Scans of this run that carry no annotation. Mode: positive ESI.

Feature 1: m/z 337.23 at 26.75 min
193.0970; 6 | 236.9617; 7 |
253.2989; 6 | 257.0699; 6 |
260.2393; 5 | 264.0630; 7 |
275.8688; 6 | 277.1761; 13 |
278.0573; 15 | 279.0208; 16 |
281.1494; 6 | 282.8801; 4 |
291.1580; 15 | 293.1322; 10 |
294.2288; 12 | 295.1230; 8 |
296.0400; 7 | 301.1519; 10 |
305.2302; 5 | 308.3258; 11 |
309.2251; 11 | 318.1465; 9 |
319.0898; 100 | 320.1617; 26

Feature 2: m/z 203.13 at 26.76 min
145.1296; 5 | 145.9010; 6 |
158.1115; 4 | 160.0554; 12 |
160.9775; 8 | 162.0764; 14 |
170.9715; 7 | 175.0326; 26 |
185.0175; 100 | 188.0017; 14

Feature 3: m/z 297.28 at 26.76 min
131.1463; 5 | 139.1467; 5 |
171.0604; 5 | 177.0557; 5 |
181.2267; 5 | 199.2129; 5 |
227.1107; 7 | 237.1847; 7 |
238.0351; 10 | 238.9887; 8 |
247.3080; 51 | 251.2813; 5 |
252.1744; 11 | 253.1645; 10 |
254.1215; 4 | 255.1678; 17 |
256.1409; 8 | 261.0149; 4 |
265.1819; 100 | 269.2553; 14 |
270.2205; 8 | 279.1185; 50 |
280.1566; 31

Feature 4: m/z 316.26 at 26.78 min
185.0703; 10 | 186.0563; 13 |
241.0736; 30 | 242.0211; 100 |
259.9834; 10

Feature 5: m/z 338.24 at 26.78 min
172.1341; 5 | 250.1850; 8 |
266.0247; 4 | 267.2589; 4 |
268.2309; 9 | 276.0027; 6 |
277.1357; 5 | 278.1267; 7 |
279.1966; 12 | 280.2487; 6 |
282.1262; 8 | 292.2372; 18 |
293.0738; 9 | 293.8303; 6 |
296.3109; 9 | 302.1882; 13 |
303.2317; 9 | 306.2870; 4 |
308.3106; 6 | 310.0828; 13 |
311.2451; 5 | 320.1738; 100 |
321.1799; 37 | 324.2569; 8

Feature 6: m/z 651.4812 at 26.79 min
257.1733; 17 | 293.3206; 16 |
305.2054; 16 | 321.3426; 14 |
327.2402; 16 | 337.1703; 100 |
357.2956; 31 | 359.4349; 32 |
389.3090; 31 | 407.1588; 34 |
445.0644; 15 | 455.2417; 22 |
505.3850; 16 | 506.8992; 20 |
522.4054; 40 | 523.2695; 49 |
538.2115; 20 | 547.2411; 38 |
553.2390; 18 | 553.9833; 18 |
555.0547; 20 | 561.4930; 15 |
578.4232; 19 | 591.9482; 20 |
592.4602; 14 | 605.1799; 18 |
606.9225; 23 | 608.3093; 30 |
615.2181; 41 | 615.7372; 43 |
617.0756; 15 | 624.5010; 15 |
632.7131; 65 | 633.3436; 76 |
634.2836; 49 | 641.8905; 18

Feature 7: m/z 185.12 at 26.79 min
81.0234; 7 | 120.9941; 34 |
131.1142; 5 | 138.9905; 100 |
148.9883; 24 | 157.0996; 11 |
167.0384; 18

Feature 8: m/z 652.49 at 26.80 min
315.3874; 21 | 319.2913; 36 |
327.1567; 16 | 337.2393; 100 |
349.3946; 21 | 351.2868; 19 |
353.1851; 16 | 375.0880; 15 |
386.2430; 16 | 399.1483; 22 |
400.2486; 37 | 409.1523; 24 |
424.3633; 19 | 426.0647; 18 |
436.8229; 26 | 462.8661; 31 |
470.4066; 24 | 496.0548; 23 |
506.6839; 15 | 508.9758; 22 |
524.1346; 49 | 566.7845; 18 |
573.5271; 25 | 576.2501; 16 |
577.1304; 27 | 593.1835; 36 |
594.3112; 25 | 607.2432; 30 |
609.2665; 32 | 610.4538; 26 |
615.9955; 24 | 624.4598; 24 |
630.1314; 22 | 634.0037; 44 |
634.5347; 37 | 635.2789; 69

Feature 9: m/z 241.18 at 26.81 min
182.1469; 5 | 184.9525; 100 |
199.0382; 8 | 203.0278; 5 |
213.1522; 9 | 223.1006; 22 |
224.0300; 7 | 226.0237; 4

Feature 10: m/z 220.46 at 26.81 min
95.9275; 5 | 122.0881; 6 |
122.9677; 5 | 124.1175; 7 |
145.1779; 4 | 146.0286; 4 |
146.8782; 12 | 148.1365; 6 |
148.9252; 4 | 150.0399; 15 |
151.9490; 6 | 160.0173; 7 |
161.1279; 13 | 162.9788; 12 |
164.0897; 16 | 165.0282; 4 |
174.1359; 4 | 175.1209; 11 |
175.9484; 22 | 177.1229; 13 |
177.9332; 32 | 179.0681; 20 |
184.1887; 7 | 189.1720; 8 |
190.0601; 10 | 190.8835; 6 |
192.0299; 34 | 193.0570; 17 |
202.0382; 100 | 203.0579; 78 |
204.0900; 43 | 204.9640; 19 |
211.0680; 5

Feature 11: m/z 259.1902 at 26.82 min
214.2296; 4 | 215.1933; 6 |
218.2132; 9 | 232.1088; 7 |
241.0755; 6 | 242.1109; 100 |
243.1031; 6

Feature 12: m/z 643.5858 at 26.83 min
239.0957; 8 | 251.0830; 14 |
262.2003; 8 | 273.1006; 8 |
292.0754; 12 | 312.9728; 7 |
319.2968; 7 | 329.4031; 9 |
339.2482; 8 | 354.9354; 13 |
440.4057; 10 | 487.4761; 7 |
489.2033; 16 | 513.2102; 8 |
541.5168; 11 | 546.4225; 7 |
560.4298; 7 | 571.3674; 9 |
574.4945; 8 | 575.1685; 8 |
581.6597; 7 | 583.2938; 8 |
585.4839; 15 | 587.3618; 8 |
596.8353; 32 | 597.4299; 19 |
599.0513; 53 | 599.5940; 18 |
600.2640; 13 | 607.8480; 31 |
611.2686; 15 | 613.5770; 9 |
616.4199; 18 | 620.4273; 8 |
625.2491; 100 | 626.3238; 22

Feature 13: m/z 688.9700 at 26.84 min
311.3389; 21 | 325.8722; 16 |
339.9720; 14 | 355.1610; 64 |
356.0912; 50 | 357.0744; 17 |
369.2753; 21 | 371.1264; 21 |
390.1480; 15 | 435.5354; 20 |
483.2334; 18 | 502.4115; 14 |
525.2069; 30 | 527.4153; 18 |
527.9714; 22 | 531.2710; 16 |
544.2644; 15 | 561.5107; 65 |
562.5392; 18 | 571.6735; 16 |
584.6049; 14 | 593.1923; 19 |
607.7746; 18 | 609.3766; 16 |
625.3694; 20 | 627.0507; 16 |
630.0529; 30 | 630.7485; 15 |
643.4527; 16 | 644.4254; 35 |
645.3517; 37 | 650.9843; 17 |
652.4720; 40 | 653.5087; 27 |
670.2256; 100 | 671.1052; 72

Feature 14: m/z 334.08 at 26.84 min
174.0798; 7 | 237.1571; 6 |
261.1465; 6 | 272.1525; 9 |
274.0684; 12 | 275.1992; 12 |
278.0879; 6 | 288.2305; 37 |
289.2454; 10 | 290.0777; 27 |
292.1771; 12 | 302.1833; 12 |
304.2166; 5 | 306.1933; 33 |
315.1150; 33 | 316.1464; 100 |
317.1884; 9

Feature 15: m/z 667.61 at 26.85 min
263.0853; 16 | 329.1722; 16 |
340.3990; 25 | 365.1325; 27 |
365.9572; 28 | 369.3048; 35 |
378.2944; 23 | 389.1609; 35 |
395.1716; 15 | 400.1774; 21 |
463.2995; 22 | 478.5312; 14 |
487.0484; 17 | 503.3412; 38 |
520.7164; 18 | 532.8639; 17 |
539.3049; 90 | 540.2366; 55 |
551.3039; 14 | 560.2141; 18 |
561.4969; 29 | 570.6143; 31 |
573.1591; 18 | 578.2388; 24 |
580.3809; 52 | 587.3364; 20 |
588.6475; 26 | 609.4861; 27 |
621.2045; 66 | 623.2875; 69 |
624.2396; 22 | 626.1777; 14 |
631.1016; 44 | 639.4309; 43 |
649.2496; 100 | 650.3556; 90

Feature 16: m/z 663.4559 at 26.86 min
495.3820; 5 | 535.3296; 6 |
551.2609; 44 | 607.2870; 100 |
627.1940; 6 | 645.2023; 15 |
646.3302; 6

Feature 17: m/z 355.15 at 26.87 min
142.8312; 6 | 295.2035; 7 |
296.2356; 5 | 311.1511; 4 |
313.1727; 100 | 314.2339; 31 |
331.0944; 25 | 332.0447; 7 |
336.1734; 5 | 337.0948; 15

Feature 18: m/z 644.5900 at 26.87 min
230.0073; 17 | 293.1567; 13 |
315.0316; 14 | 323.1440; 13 |
333.2086; 15 | 337.2091; 31 |
371.2255; 13 | 387.1537; 13 |
390.0879; 12 | 407.9869; 15 |
426.3263; 12 | 433.0329; 13 |
450.1486; 17 | 485.3044; 19 |
496.2695; 13 | 498.2039; 12 |
508.1475; 28 | 516.4536; 13 |
517.1001; 23 | 526.5347; 13 |
527.4870; 16 | 529.2328; 15 |
575.9968; 25 | 577.0894; 13 |
582.3325; 23 | 584.3991; 30 |
587.0707; 19 | 590.1868; 15 |
599.3018; 62 | 600.7632; 17 |
601.3040; 26 | 615.2408; 17 |
616.5098; 16 | 617.2300; 18 |
626.0862; 97 | 627.1641; 100

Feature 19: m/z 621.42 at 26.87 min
227.2633; 11 | 275.2184; 11 |
341.1813; 37 | 356.1762; 11 |
364.0753; 11 | 401.3668; 24 |
403.4502; 11 | 413.8222; 10 |
415.0208; 10 | 417.8684; 17 |
420.2457; 18 | 443.3035; 14 |
446.6785; 34 | 448.1510; 26 |
452.4837; 17 | 479.2804; 22 |
493.0969; 38 | 503.4511; 10 |
505.5042; 32 | 516.4071; 16 |
517.4012; 18 | 521.2151; 38 |
524.3743; 14 | 531.5352; 19 |
539.3940; 18 | 550.9667; 10 |
575.0328; 26 | 577.1001; 55 |
578.4762; 57 | 583.2735; 43 |
585.3021; 21 | 586.1168; 11 |
589.7261; 10 | 599.3177; 13 |
603.1451; 100 | 604.3228; 50

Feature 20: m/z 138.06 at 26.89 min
81.9595; 14 | 94.9722; 31 |
95.9279; 100 | 109.0351; 7 |
109.9813; 94 | 119.9473; 9 |
120.9810; 21 | 123.0002; 19

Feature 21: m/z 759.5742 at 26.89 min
328.1351; 13 | 335.2110; 17 |
361.1407; 23 | 377.0983; 20 |
401.9673; 14 | 409.2654; 13 |
421.0413; 23 | 423.4890; 26 |
428.9933; 22 | 441.1593; 14 |
455.0921; 28 | 456.7715; 33 |
478.3903; 23 | 498.1518; 21 |
506.8326; 19 | 541.2032; 14 |
561.2264; 14 | 565.2385; 13 |
573.3704; 21 | 597.4976; 19 |
608.7153; 20 | 613.4976; 15 |
617.7350; 25 | 632.1007; 33 |
632.9703; 17 | 656.4714; 14 |
657.2626; 47 | 674.0499; 24 |
677.0139; 19 | 697.2411; 14 |
698.2054; 12 | 701.4799; 80 |
723.5275; 25 | 731.5668; 14 |
741.3434; 100 | 742.2278; 47

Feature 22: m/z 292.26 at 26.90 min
219.0956; 100 | 220.0472; 4 |
234.0626; 4 | 246.1319; 8 |
247.0179; 5 | 264.1737; 10 |
274.1429; 39 | 275.1199; 14

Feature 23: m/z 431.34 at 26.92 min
371.3089; 4 | 385.2248; 8 |
386.0976; 6 | 387.1533; 5 |
389.2036; 4 | 395.0833; 7 |
413.2983; 100 | 414.2126; 12

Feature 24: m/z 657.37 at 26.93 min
265.0089; 11 | 290.1289; 14 |
327.0045; 14 | 355.0626; 100 |
400.3306; 13 | 401.3513; 16 |
406.3755; 15 | 411.0581; 13 |
428.4018; 17 | 437.1133; 15 |
443.3966; 28 | 468.6826; 16 |
493.4755; 16 | 497.1647; 11 |
511.4774; 29 | 515.3931; 11 |
531.2787; 17 | 539.5499; 11 |
547.1770; 13 | 559.5164; 15 |
582.3508; 12 | 585.4014; 23 |
591.6014; 15 | 594.8878; 22 |
596.6171; 11 | 597.2532; 23 |
611.0963; 26 | 613.3781; 44 |
620.4297; 15 | 621.4062; 16 |
624.7823; 18 | 627.3824; 24 |
639.2472; 93 | 639.7535; 17 |
640.4137; 20 | 641.1860; 11

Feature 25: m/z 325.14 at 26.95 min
142.9064; 100 | 211.1529; 4 |
227.1078; 4 | 242.9791; 4 |
265.1997; 6 | 266.2013; 9 |
268.1818; 37 | 269.1929; 23 |
279.2032; 13 | 280.1736; 5 |
281.2281; 8 | 283.1473; 6 |
289.0281; 5 | 293.0717; 6 |
297.2212; 11 | 297.9988; 6 |
307.1363; 57 | 308.1642; 12 |
310.8372; 4

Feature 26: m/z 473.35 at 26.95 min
245.1679; 4 | 327.1454; 6 |
329.1433; 6 | 345.1485; 9 |
346.1919; 5 | 372.4420; 6 |
389.9724; 5 | 393.1274; 6 |
401.4378; 5 | 413.2716; 98 |
414.1738; 4 | 415.0465; 12 |
427.0518; 18 | 429.2095; 16 |
430.3299; 22 | 431.1828; 100 |
437.0061; 7 | 441.1031; 6 |
443.2331; 4 | 445.2332; 13 |
455.1949; 62 | 456.1774; 38

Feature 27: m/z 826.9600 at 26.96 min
355.2859; 76 | 357.1619; 26 |
359.1690; 36 | 404.1375; 46 |
410.0869; 38 | 435.2711; 35 |
445.2115; 66 | 452.1311; 38 |
463.3151; 68 | 481.4236; 30 |
497.1048; 35 | 499.5156; 28 |
516.3704; 52 | 517.2314; 30 |
546.3725; 61 | 547.0665; 37 |
555.4174; 46 | 565.9880; 40 |
639.2472; 52 | 640.8520; 49 |
652.1983; 27 | 678.6545; 34 |
699.5703; 57 | 727.8238; 62 |
730.5909; 29 | 744.4666; 57 |
747.8694; 52 | 748.9818; 26 |
750.7454; 33 | 754.6838; 34 |
769.0965; 35 | 782.6875; 61 |
795.7873; 25 | 799.1664; 36 |
808.5607; 68 | 809.2870; 100

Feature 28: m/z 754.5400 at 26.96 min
328.7621; 6 | 349.1277; 7 |
351.9883; 5 | 354.2076; 10 |
369.1275; 24 | 390.3715; 6 |
400.2032; 9 | 414.3295; 6 |
418.1448; 7 | 445.4124; 5 |
453.2899; 5 | 456.4947; 7 |
469.2365; 6 | 525.2405; 7 |
549.5762; 10 | 571.4158; 35 |
584.0378; 5 | 605.1643; 7 |
622.3096; 26 | 634.5334; 17 |
659.7164; 18 | 666.4201; 7 |
671.2814; 6 | 686.3191; 8 |
692.4113; 16 | 694.1523; 5 |
694.9788; 25 | 695.5267; 100 |
710.5377; 5 | 712.9272; 7 |
715.9574; 12 | 717.7179; 7 |
720.4769; 8 | 727.7417; 7 |
736.1797; 63 | 737.1777; 21

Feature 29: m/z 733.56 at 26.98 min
329.0324; 18 | 340.1275; 21 |
348.0533; 19 | 349.1837; 40 |
355.0051; 20 | 369.4090; 22 |
383.3610; 31 | 388.1378; 21 |
399.3344; 38 | 413.3442; 16 |
415.3774; 21 | 417.1800; 22 |
420.2487; 25 | 430.3272; 27 |
469.1181; 16 | 483.5118; 23 |
493.1556; 15 | 494.3189; 23 |
503.2445; 21 | 507.0432; 30 |
523.3309; 30 | 529.6693; 16 |
531.4426; 26 | 559.3800; 34 |
569.3381; 16 | 599.0846; 31 |
603.4296; 36 | 605.3286; 20 |
606.2167; 18 | 661.3367; 20 |
665.2341; 24 | 671.0187; 33 |
689.5394; 78 | 705.4048; 29 |
715.2306; 100 | 716.3249; 57

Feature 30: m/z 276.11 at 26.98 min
175.0097; 5 | 186.1765; 6 |
190.0074; 7 | 198.1528; 4 |
202.0638; 6 | 203.1354; 6 |
204.1829; 7 | 208.2057; 5 |
216.1367; 16 | 217.1294; 22 |
218.0997; 11 | 230.0499; 16 |
231.1105; 14 | 232.1602; 21 |
233.0839; 12 | 234.0591; 15 |
240.2886; 5 | 244.2495; 4 |
245.2341; 6 | 246.1875; 5 |
247.2449; 5 | 248.2844; 28 |
257.1667; 29 | 258.1562; 100 |
259.1151; 22

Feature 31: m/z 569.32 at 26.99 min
220.7903; 27 | 279.0360; 20 |
335.3240; 35 | 367.1719; 28 |
373.1760; 35 | 378.2680; 23 |
393.1906; 36 | 394.9696; 22 |
423.1426; 29 | 430.1332; 21 |
435.0940; 24 | 443.1085; 25 |
453.4339; 28 | 456.4138; 30 |
466.3660; 23 | 481.4498; 38 |
485.4950; 24 | 489.2409; 39 |
490.1644; 21 | 499.3177; 24 |
507.2220; 43 | 508.5779; 24 |
510.3598; 37 | 523.1062; 71 |
525.4201; 86 | 526.2120; 29 |
531.0888; 25 | 533.1313; 53 |
537.3929; 30 | 539.6082; 20 |
541.4127; 28 | 550.5913; 100 |
551.2982; 92 | 552.0798; 61 |
552.7709; 27 | 555.1524; 37

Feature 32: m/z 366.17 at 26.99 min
204.1209; 8 | 220.1003; 5 |
225.2877; 7 | 253.0041; 5 |
277.1912; 6 | 279.1935; 4 |
280.0553; 5 | 295.3477; 5 |
296.1170; 4 | 303.9617; 5 |
305.0130; 5 | 306.0861; 14 |
307.1016; 9 | 308.1527; 5 |
320.0214; 7 | 321.2499; 9 |
322.1284; 13 | 323.2856; 10 |
324.1797; 12 | 329.9236; 4 |
334.1845; 10 | 337.1596; 10 |
338.1789; 9 | 339.0911; 7 |
347.1832; 18 | 348.1407; 100 |
349.0864; 28 | 350.1845; 6

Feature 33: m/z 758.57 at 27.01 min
324.0020; 35 | 343.2633; 42 |
344.9483; 23 | 394.3601; 38 |
396.1727; 25 | 408.2299; 31 |
415.0341; 27 | 417.0714; 23 |
449.2386; 40 | 462.0321; 63 |
465.5611; 24 | 469.1447; 30 |
471.4966; 62 | 475.0507; 43 |
482.5045; 54 | 490.0837; 26 |
491.9932; 40 | 509.9756; 49 |
528.4844; 32 | 565.0980; 26 |
578.4703; 53 | 591.1633; 85 |
595.6812; 28 | 596.4042; 40 |
620.9502; 25 | 626.6014; 34 |
639.4152; 71 | 659.4042; 76 |
696.4947; 43 | 699.3001; 31 |
711.9883; 54 | 713.0916; 23 |
726.5413; 100 | 740.3499; 44 |
741.1510; 99 | 758.5728; 95

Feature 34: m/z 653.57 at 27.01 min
207.1273; 20 | 215.2278; 14 |
332.1975; 15 | 341.3046; 27 |
367.1135; 21 | 383.1007; 20 |
387.0972; 12 | 439.3692; 16 |
439.8858; 19 | 448.2422; 14 |
461.5261; 18 | 479.4123; 17 |
490.2769; 21 | 491.3107; 17 |
510.2253; 17 | 516.1070; 12 |
525.4034; 12 | 526.2718; 22 |
533.3912; 16 | 543.1031; 14 |
559.3071; 17 | 563.4504; 14 |
566.2541; 13 | 567.1846; 20 |
593.2886; 28 | 594.6485; 25 |
595.3557; 23 | 596.4730; 17 |
609.4534; 44 | 610.5059; 14 |
612.3261; 31 | 617.0352; 32 |
625.5355; 35 | 626.3044; 25 |
635.1565; 100 | 636.3326; 90

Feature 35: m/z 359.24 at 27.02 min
172.9988; 5 | 218.2499; 6 |
236.0806; 9 | 256.0696; 4 |
257.1976; 4 | 258.1934; 5 |
264.1152; 4 | 270.2611; 4 |
271.2901; 6 | 275.1066; 6 |
286.2095; 5 | 287.2614; 5 |
295.2557; 6 | 297.2246; 4 |
298.2361; 6 | 299.1912; 14 |
300.2688; 9 | 301.0799; 7 |
302.1510; 11 | 311.3286; 5 |
313.1469; 11 | 314.1244; 22 |
315.0508; 23 | 316.2839; 9 |
317.1982; 16 | 323.0563; 9 |
328.1597; 7 | 329.2639; 7 |
330.0703; 7 | 331.1995; 17 |
332.1673; 22 | 340.1566; 16 |
341.2295; 100 | 342.1357; 35 |
343.2169; 10 | 345.0630; 4

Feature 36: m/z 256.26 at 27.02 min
87.9456; 46 | 101.9573; 45 |
108.0610; 8 | 116.0594; 20 |
130.1434; 11 | 150.0620; 8 |
171.2154; 9 | 172.0842; 13 |
173.9786; 9 | 182.0791; 15 |
184.0201; 9 | 185.1323; 12 |
186.0365; 19 | 187.1529; 19 |
195.2356; 9 | 197.1911; 15 |
198.1574; 16 | 199.1621; 10 |
200.1595; 17 | 202.0710; 8 |
210.1232; 23 | 211.2638; 12 |
212.1969; 35 | 213.1831; 23 |
214.1689; 44 | 215.1051; 24 |
216.0993; 12 | 220.0314; 14 |
227.1600; 12 | 228.0217; 52 |
229.0897; 91 | 238.2084; 100 |
239.1355; 65 | 240.0493; 10 |
241.0982; 31 | 242.0108; 16

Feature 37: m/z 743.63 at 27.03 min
332.1749; 17 | 349.3181; 20 |
357.2025; 23 | 360.1117; 21 |
365.3499; 18 | 368.1120; 26 |
373.2206; 20 | 399.0410; 17 |
402.2003; 24 | 419.5150; 33 |
451.2007; 29 | 454.2145; 24 |
455.2010; 16 | 491.0778; 19 |
501.0772; 16 | 513.9839; 18 |
521.2201; 18 | 527.6805; 21 |
549.3203; 23 | 566.4108; 42 |
567.4933; 33 | 569.2618; 37 |
577.8196; 22 | 615.3818; 19 |
628.0574; 19 | 629.8149; 20 |
642.2130; 25 | 683.5959; 28 |
696.6527; 17 | 697.3431; 73 |
699.2342; 63 | 707.1779; 48 |
716.1286; 19 | 725.2872; 100 |
726.1694; 47 | 726.6726; 27

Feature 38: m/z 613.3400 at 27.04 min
266.0043; 17 | 274.9354; 20 |
292.9777; 13 | 299.2014; 13 |
304.2062; 13 | 316.0390; 12 |
317.0768; 16 | 325.0316; 19 |
339.9535; 11 | 356.9293; 11 |
371.1998; 20 | 413.8632; 13 |
416.2497; 18 | 431.0270; 15 |
444.1517; 13 | 447.1732; 14 |
485.3683; 23 | 503.4890; 11 |
513.0344; 17 | 514.0062; 14 |
516.9073; 17 | 525.0950; 25 |
531.1635; 17 | 531.8893; 18 |
541.1650; 16 | 552.2600; 16 |
554.2271; 14 | 554.9381; 21 |
555.4435; 15 | 567.2208; 36 |
569.2454; 57 | 570.3268; 21 |
571.3707; 12 | 578.2682; 20 |
595.2325; 100 | 596.0117; 28

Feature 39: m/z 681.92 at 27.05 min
306.1486; 15 | 322.1303; 23 |
353.0632; 16 | 357.1205; 14 |
389.1595; 14 | 395.8818; 30 |
397.3629; 16 | 415.1773; 26 |
493.3189; 18 | 495.0815; 21 |
507.2751; 19 | 509.6194; 14 |
512.9831; 15 | 522.3812; 16 |
523.3696; 25 | 532.2667; 15 |
553.2822; 24 | 554.2928; 21 |
593.3273; 24 | 597.4712; 14 |
609.1370; 15 | 609.8731; 21 |
614.9834; 14 | 622.2954; 23 |
623.2568; 23 | 633.1880; 27 |
638.2635; 16 | 639.9704; 14 |
645.5618; 17 | 646.2547; 20 |
653.1379; 18 | 658.3953; 14 |
662.8394; 23 | 663.4633; 100 |
664.3782; 54 | 668.2739; 15

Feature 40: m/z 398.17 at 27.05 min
199.2240; 12 | 252.0938; 6 |
254.2656; 6 | 263.0776; 6 |
264.9190; 5 | 270.1812; 5 |
287.9975; 6 | 308.3566; 8 |
310.0009; 6 | 312.0815; 6 |
315.0501; 5 | 321.0280; 9 |
326.3381; 14 | 327.2672; 8 |
329.2508; 6 | 334.2645; 9 |
337.9949; 8 | 339.1970; 5 |
340.1964; 16 | 352.3148; 37 |
353.2081; 27 | 354.0591; 17 |
355.1967; 22 | 356.0929; 15 |
361.2076; 6 | 362.2631; 25 |
366.0764; 19 | 367.0898; 5 |
368.3454; 11 | 369.8406; 6 |
370.3524; 10 | 371.2747; 9 |
379.2291; 28 | 380.1286; 100 |
381.0471; 32 | 381.9212; 8

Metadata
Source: Spheciospongia vesparium
Instrument: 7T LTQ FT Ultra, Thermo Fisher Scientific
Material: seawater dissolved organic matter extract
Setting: near-shore hard bottom reef
Method: reverse phase LC, positive ESI, FT-ICR
Treatment: exhalent seawater
Project: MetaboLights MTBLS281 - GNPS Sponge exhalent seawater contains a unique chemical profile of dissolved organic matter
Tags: Coral reef sea water
